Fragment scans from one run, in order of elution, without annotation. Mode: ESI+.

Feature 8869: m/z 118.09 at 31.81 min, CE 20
72.08   100.0

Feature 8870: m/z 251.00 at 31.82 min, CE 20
196.97   61.9
223.98   100.0
241.99   96.2
251.00   40.4

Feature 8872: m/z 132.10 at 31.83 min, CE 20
86.10   100.0
89.08   29.5

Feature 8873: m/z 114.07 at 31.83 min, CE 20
70.07   100.0

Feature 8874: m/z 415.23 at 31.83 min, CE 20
119.09   100.0

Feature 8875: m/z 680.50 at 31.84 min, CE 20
607.40   26.1
608.41   11.5
663.46   100.0
664.47   41.3
665.48   17.4

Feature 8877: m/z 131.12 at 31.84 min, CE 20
86.10   100.0

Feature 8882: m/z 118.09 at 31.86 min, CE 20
72.08   100.0

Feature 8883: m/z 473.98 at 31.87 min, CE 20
464.97   67.2
473.97   100.0

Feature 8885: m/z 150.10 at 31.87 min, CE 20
150.10   100.0

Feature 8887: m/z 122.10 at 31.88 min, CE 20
122.10   100.0

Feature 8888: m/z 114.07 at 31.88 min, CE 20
70.07   96.7
114.07   100.0

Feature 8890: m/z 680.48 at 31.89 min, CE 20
607.40   20.5
663.46   100.0
664.47   48.2
665.47   9.9

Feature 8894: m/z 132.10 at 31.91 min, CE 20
86.10   100.0
89.07   32.3

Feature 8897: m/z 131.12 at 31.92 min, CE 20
86.10   100.0
89.07   32.9

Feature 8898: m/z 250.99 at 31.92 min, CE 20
196.97   49.8
223.98   84.3
241.99   100.0
250.99   52.7

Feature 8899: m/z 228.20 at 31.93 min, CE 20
67.06   59.3
81.07   100.0
83.09   89.0
95.09   98.1
109.11   83.4

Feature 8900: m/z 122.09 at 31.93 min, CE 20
122.10   100.0

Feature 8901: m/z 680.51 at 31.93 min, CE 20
607.40   22.0
663.46   100.0
664.47   52.4
665.47   10.1

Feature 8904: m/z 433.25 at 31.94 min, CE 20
119.09   100.0
135.09   42.6
415.22   32.5
416.22   10.4

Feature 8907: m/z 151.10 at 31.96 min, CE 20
150.10   100.0

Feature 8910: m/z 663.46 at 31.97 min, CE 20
663.46   100.0

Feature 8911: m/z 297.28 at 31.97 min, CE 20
81.07   100.0

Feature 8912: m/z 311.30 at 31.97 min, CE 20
91.06   100.0
149.03   31.2
297.28   33.8
311.21   37.4

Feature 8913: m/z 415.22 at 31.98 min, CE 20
119.09   100.0

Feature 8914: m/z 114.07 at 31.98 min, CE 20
70.07   51.8
114.07   100.0

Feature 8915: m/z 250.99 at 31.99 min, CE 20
196.97   86.0
223.98   100.0
241.99   65.6
250.99   70.5

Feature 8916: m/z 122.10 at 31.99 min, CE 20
122.10   100.0

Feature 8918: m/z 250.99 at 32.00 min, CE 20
196.97   47.6
223.98   100.0
241.99   60.5
251.00   38.2

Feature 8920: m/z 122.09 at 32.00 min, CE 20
122.10   100.0

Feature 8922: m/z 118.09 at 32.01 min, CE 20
72.08   100.0

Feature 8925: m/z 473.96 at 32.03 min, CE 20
464.97   83.5
473.97   100.0

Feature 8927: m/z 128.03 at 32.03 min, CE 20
93.06   100.0
128.03   61.5

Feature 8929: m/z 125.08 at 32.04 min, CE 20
125.08   100.0

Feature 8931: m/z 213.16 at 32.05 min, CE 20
212.10   100.0

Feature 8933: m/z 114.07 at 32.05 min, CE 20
70.07   71.7
114.07   100.0

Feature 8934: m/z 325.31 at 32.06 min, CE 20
311.30   100.0

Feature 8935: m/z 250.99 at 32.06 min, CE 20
196.97   68.3
223.98   100.0
241.99   63.4
250.99   51.6

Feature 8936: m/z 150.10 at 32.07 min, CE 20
150.10   100.0

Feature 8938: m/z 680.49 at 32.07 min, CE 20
607.40   17.2
663.46   100.0
664.47   38.8
665.48   12.3

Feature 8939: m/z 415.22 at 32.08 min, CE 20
119.09   100.0

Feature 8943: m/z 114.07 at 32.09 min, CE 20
70.07   73.9
114.07   100.0

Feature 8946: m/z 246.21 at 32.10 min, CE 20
246.21   100.0

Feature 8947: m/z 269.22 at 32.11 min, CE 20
196.97   14.9
223.98   49.2
241.99   52.2
250.99   100.0
251.99   27.2

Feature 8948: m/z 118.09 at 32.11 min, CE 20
72.08   100.0

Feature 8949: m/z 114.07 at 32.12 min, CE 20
70.07   39.3
114.07   100.0

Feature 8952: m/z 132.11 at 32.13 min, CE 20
86.10   100.0

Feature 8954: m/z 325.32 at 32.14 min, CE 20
293.26   92.3
311.30   100.0

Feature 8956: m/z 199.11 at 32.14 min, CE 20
95.09   100.0

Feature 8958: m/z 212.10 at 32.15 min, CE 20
212.10   100.0

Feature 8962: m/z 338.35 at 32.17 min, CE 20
90.06   84.9
338.35   100.0

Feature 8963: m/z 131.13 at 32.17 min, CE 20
86.10   100.0
89.08   32.3
131.12   24.4

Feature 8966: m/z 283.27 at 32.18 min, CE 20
73.03   100.0

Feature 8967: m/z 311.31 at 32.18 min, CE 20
91.06   100.0
279.24   36.0
297.29   27.4
311.21   36.0

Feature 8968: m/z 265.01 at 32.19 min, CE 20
223.98   68.5
241.99   70.6
250.99   100.0
251.99   38.2

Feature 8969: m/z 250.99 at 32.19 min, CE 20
196.97   100.0
223.98   89.8
241.99   92.4
250.99   64.9

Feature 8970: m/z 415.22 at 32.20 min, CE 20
119.09   100.0

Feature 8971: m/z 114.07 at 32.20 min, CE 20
114.07   100.0

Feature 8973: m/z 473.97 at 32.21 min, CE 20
464.96   67.1
473.96   100.0

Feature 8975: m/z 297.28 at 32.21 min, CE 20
87.05   91.4
265.22   100.0

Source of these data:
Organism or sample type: Homo sapiens
MS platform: Bruker Impact II QqTOF
Material: serum
Clinical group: compensated NAFLD-related cirrhosis
Method: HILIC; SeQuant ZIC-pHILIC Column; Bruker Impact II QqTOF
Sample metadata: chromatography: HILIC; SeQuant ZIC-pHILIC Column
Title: Cirrhosis-related metabolomics study
Repository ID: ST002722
